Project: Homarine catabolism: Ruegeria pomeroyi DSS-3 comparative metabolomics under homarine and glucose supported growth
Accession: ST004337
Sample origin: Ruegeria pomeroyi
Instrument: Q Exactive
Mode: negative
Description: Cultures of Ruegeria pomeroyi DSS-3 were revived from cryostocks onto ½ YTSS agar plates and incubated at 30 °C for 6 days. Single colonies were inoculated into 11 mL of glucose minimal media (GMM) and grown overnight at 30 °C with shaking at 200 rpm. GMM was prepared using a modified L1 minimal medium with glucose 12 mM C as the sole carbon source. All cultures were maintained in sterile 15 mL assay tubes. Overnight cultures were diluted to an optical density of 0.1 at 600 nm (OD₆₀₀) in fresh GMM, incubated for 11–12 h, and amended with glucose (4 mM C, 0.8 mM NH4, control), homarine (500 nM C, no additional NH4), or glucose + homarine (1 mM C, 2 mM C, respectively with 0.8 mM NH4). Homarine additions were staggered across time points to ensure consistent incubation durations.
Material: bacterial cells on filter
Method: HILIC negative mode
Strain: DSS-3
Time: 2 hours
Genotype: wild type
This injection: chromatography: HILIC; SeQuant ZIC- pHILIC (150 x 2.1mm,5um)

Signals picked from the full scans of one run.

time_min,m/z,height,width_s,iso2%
14.82,233.9241,3.9e4,7,-
14.84,236.9117,4.1e4,23,-
14.86,214.0803,1.2e5,46,-
14.86,98.9655,6.1e4,13,-
14.87,115.0057,4.4e4,19,-
14.87,112.0141,3.9e4,39,-
14.87,110.0236,3.7e4,9,-
14.89,162.8925,4.5e4,30,-
14.91,101.0596,1.4e5,94,-
14.91,174.9539,1.3e5,78,-
14.91,114.9329,5.5e4,28,-
14.91,129.0546,4.1e4,12,-
14.92,239.8711,6.8e4,27,-
14.92,78.9177,5.4e4,11,-
14.92,178.0615,4.7e4,6,-
14.92,226.8183,4.5e4,136,-
14.92,227.2014,3.7e4,10,-
14.94,160.0507,9.5e4,22,-
14.94,201.0775,4.7e4,25,-
14.94,203.0933,4.2e4,16,-
14.94,160.8918,3.7e4,22,-
14.94,134.0462,3.4e4,8,-
14.96,240.8705,1.5e5,26,-
14.96,209.0087,5.1e4,12,-
14.97,232.9243,1.4e5,116,-
14.97,156.8940,3.9e4,24,-
14.99,238.8699,1.0e5,30,-
14.99,234.8719,9.5e4,26,-
15.01,117.0909,5.5e4,126,-
15.01,184.0621,4.4e4,21,-
15.01,185.0823,3.6e4,12,-
15.02,96.9762,2.5e5,5,-
15.02,61.0267,5.3e4,51,-
15.02,132.0291,3.5e4,11,-
15.04,242.8727,8.3e4,9,-
15.04,235.9533,6.2e4,54,-
15.04,318.8479,3.3e4,21,-
15.06,147.0301,4.0e4,8,-
15.07,157.0112,5.4e4,43,-
15.07,270.9254,3.3e4,4,-
15.09,166.0536,1.6e5,199,-
15.09,237.8710,1.1e5,28,-
15.09,90.0085,1.0e5,11,-
15.09,119.0239,7.8e4,12,-
15.09,183.0669,5.9e4,12,-
15.09,68.9945,4.6e4,19,-
15.09,158.0716,3.7e4,10,-
15.11,82.0398,1.9e5,33,-
15.11,173.9567,1.9e5,119,-
15.11,204.0884,3.4e4,11,-
15.14,236.8701,5.6e4,26,-
15.14,161.0083,3.7e4,10,-
15.15,96.9762,2.6e5,16,-
15.15,98.9654,4.7e4,7,-
15.17,235.1212,6.1e4,59,-
15.19,116.9584,5.4e4,25,-
15.19,178.0613,3.9e4,13,-
15.19,135.0665,3.8e4,16,-
15.20,61.0017,1.4e5,11,-
15.22,61.0160,1.0e5,8,-
15.23,77.9683,5.9e4,84,-
15.23,107.0369,3.3e4,12,-
15.25,158.9431,3.6e4,16,-
15.25,196.9283,3.4e4,16,-
15.27,61.0168,1.1e5,7,-
15.27,135.0302,4.7e4,37,-
15.29,133.0132,8.9e4,46,-
15.30,151.0615,5.4e4,14,-
15.30,191.0568,4.9e4,31,-
15.30,80.9156,4.2e4,41,-
15.32,110.0236,4.1e4,20,-
15.33,160.0619,5.0e4,23,-
15.33,76.9868,4.1e4,8,-
15.33,193.0724,4.0e4,24,-
15.33,101.0344,4.0e4,22,-
15.35,146.0714,8.7e4,25,-
15.35,61.0165,7.9e4,9,-
15.35,118.9504,4.5e4,49,-
15.35,174.0666,4.5e4,14,-
15.35,162.0777,3.7e4,10,-
15.35,132.0193,3.4e4,11,-
15.38,96.9762,2.4e5,16,-
15.38,216.0885,7.5e4,9,-
15.38,89.0132,5.6e4,18,-
15.38,112.0140,4.8e4,35,-
15.40,102.0548,9.5e4,62,-
15.40,122.9664,8.6e4,36,-
15.40,118.9258,3.9e4,13,-
15.41,221.1543,4.7e4,34,-
15.44,178.9333,4.4e4,6,-
15.48,133.0396,8.0e4,5,-
15.48,139.0503,7.8e4,20,-
15.48,191.0933,6.9e4,29,-
15.48,144.9745,6.0e4,35,-
15.48,98.9656,5.9e4,29,-
15.48,158.9431,5.4e4,10,-
15.48,188.0572,5.2e4,7,-
15.48,183.0669,4.6e4,16,-
15.48,203.0934,4.0e4,13,-
15.48,156.0558,3.9e4,13,-
